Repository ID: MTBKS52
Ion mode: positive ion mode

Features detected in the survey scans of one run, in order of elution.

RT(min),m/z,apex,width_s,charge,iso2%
15.28,548.513,3.9e1,20,1,-
15.28,688.654,2.7e1,5,-,-
15.28,637.642,2.2e1,8,-,-
15.28,570.584,1.6e1,8,-,-
15.28,647.635,1.6e1,9,-,-
15.29,313.275,4.5e1,4,-,-
15.29,582.592,3.1e1,19,1,-
15.29,494.460,2.9e1,5,-,-
15.29,672.628,2.1e1,5,-,-
15.29,112.962,1.3e1,6,-,-
15.29,653.673,1.0e1,7,-,-
15.30,634.631,4.0e1,10,-,-
15.30,496.485,3.1e1,9,-,-
15.30,610.627,2.9e1,6,-,-
15.30,568.579,2.8e1,5,-,-
15.30,508.276,2.5e1,5,-,-
15.30,581.593,2.3e1,7,-,-
15.30,523.497,1.9e1,5,-,-
15.30,547.499,1.5e1,8,-,-
15.30,603.405,1.5e1,6,-,-
15.30,111.905,1.5e1,6,-,-
15.31,638.664,2.6e1,6,-,-
15.31,156.987,2.2e1,4,-,-
15.31,611.636,1.9e1,5,-,-
15.31,111.705,1.4e1,3,-,-
15.31,573.520,1.0e1,5,-,-
15.31,245.880,4.0e1,18,-,-
15.31,650.653,3.3e1,23,-,-
15.31,537.520,2.7e1,7,-,-
15.31,648.637,2.7e1,4,-,-
15.31,553.554,2.0e1,3,-,-
15.31,593.578,1.9e1,3,-,-
15.31,617.586,1.5e1,5,-,-
15.31,112.433,8.1e0,8,-,-
15.32,595.600,2.5e1,9,-,-
15.32,598.468,1.8e1,5,-,-
15.32,229.138,1.4e1,5,-,-
15.32,109.518,1.3e1,8,-,-
15.32,483.491,1.2e1,5,-,-
15.32,690.709,1.2e1,3,-,-
15.33,506.467,3.4e1,11,-,-
15.33,646.618,3.0e1,5,-,-
15.33,596.620,3.0e1,4,-,-
15.33,621.606,2.7e1,15,-,-
15.33,100.958,2.6e1,12,-,-
15.33,630.588,2.4e1,3,-,-
15.33,547.499,1.5e1,8,-,-
15.33,928.233,1.2e1,9,-,-
15.34,505.251,2.9e1,7,-,-
15.34,600.549,2.8e1,10,-,-
15.34,532.495,2.3e1,5,-,-
15.34,704.690,2.0e1,5,-,-
15.34,286.903,1.9e1,7,-,-
15.34,682.612,1.7e1,3,-,-
15.34,167.993,1.7e1,3,-,-
15.34,301.136,1.3e1,7,-,-
15.34,182.189,1.0e1,3,-,-
15.35,538.531,4.6e1,8,-,-
15.35,560.518,3.3e1,24,-,-
15.35,498.500,2.2e1,5,-,-
15.35,529.256,2.2e1,5,-,-
15.35,591.565,2.1e1,7,-,-
15.35,532.484,1.9e1,6,-,-
15.35,207.018,1.9e1,5,-,-
15.36,522.506,4.1e1,6,-,-
15.36,622.624,4.1e1,14,-,-
15.36,572.513,2.4e1,13,-,-
15.36,541.203,2.1e1,3,-,-
15.36,101.963,1.5e1,5,-,-
15.36,125.976,1.4e1,7,-,-
15.36,468.447,1.2e1,2,-,-
15.37,524.511,4.4e1,8,-,-
15.37,284.910,4.2e1,11,-,-
15.37,554.556,4.1e1,6,-,-
15.37,658.623,3.2e1,6,-,-
15.37,609.613,2.6e1,8,-,-
15.37,567.569,2.4e1,21,-,-
15.37,586.543,2.3e1,7,-,-
15.37,675.656,2.1e1,9,-,-
15.37,656.598,1.7e1,7,-,-
15.37,241.888,1.6e1,8,-,-
15.37,693.698,1.0e1,6,-,-
15.37,103.957,2.2e1,10,-,-
15.37,614.558,2.2e1,13,-,-
15.37,428.298,2.0e1,7,-,-
15.37,968.536,1.1e1,5,-,-
15.38,608.604,4.0e1,7,-,-
15.38,596.606,3.7e1,3,-,-
15.38,146.983,2.6e1,17,-,-
15.38,525.527,2.4e1,4,-,-
15.38,686.646,1.8e1,8,-,-
15.38,102.507,1.5e1,12,-,-
15.38,137.968,1.0e1,6,-,-
15.39,512.508,3.3e1,9,-,-
15.39,610.616,3.1e1,4,-,-
15.39,579.555,2.1e1,5,-,-
15.39,649.651,2.0e1,7,-,-
15.39,670.616,2.0e1,3,-,-
15.39,537.528,1.8e1,4,-,-
15.39,529.248,1.7e1,6,-,-
